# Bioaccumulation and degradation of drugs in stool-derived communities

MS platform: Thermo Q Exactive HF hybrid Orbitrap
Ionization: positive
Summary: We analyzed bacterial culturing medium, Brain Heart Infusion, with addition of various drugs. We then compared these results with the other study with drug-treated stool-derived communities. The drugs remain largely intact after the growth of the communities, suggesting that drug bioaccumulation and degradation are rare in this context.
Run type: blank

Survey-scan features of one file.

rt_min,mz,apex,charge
3.67,567.5728,5.3e4,-
3.67,330.9160,4.4e4,-
3.67,356.2794,4.0e4,-
3.67,60.0578,3.6e4,-
3.68,663.4537,1.6e5,-
3.68,685.4351,6.5e4,-
3.68,296.2071,4.2e4,-
3.68,151.1117,3.6e4,-
3.68,336.3112,3.6e4,-
3.68,240.1080,3.2e4,-
3.69,84.0812,5.5e5,-
3.69,214.1018,2.4e5,-
3.69,167.0816,4.8e4,-
3.69,165.0910,3.6e4,-
3.69,213.1134,3.0e4,-
3.69,213.0774,4.0e4,-
3.69,182.9621,3.6e4,-
3.69,99.0443,3.5e4,-
3.70,195.1129,3.7e4,-
3.70,195.0878,3.5e4,-
3.70,199.1439,3.2e4,-
3.70,254.0086,3.1e4,-
3.71,229.1994,3.8e4,-
3.71,148.1123,3.2e4,-
3.71,140.0707,3.1e4,-
3.71,142.0500,2.6e4,-
3.71,143.1067,4.2e4,-
3.72,83.0608,3.1e5,-
3.72,198.1767,1.6e5,-
3.72,196.1560,5.0e4,-
3.73,118.0688,4.3e4,-
3.73,152.1071,2.9e4,-
3.74,181.1336,4.0e4,-
3.74,86.0819,2.5e4,-
3.75,208.1543,3.9e4,-
3.75,158.9490,3.7e4,-
3.75,235.1188,3.3e4,-
3.75,84.0812,7.8e5,-
3.75,648.4626,4.9e4,-
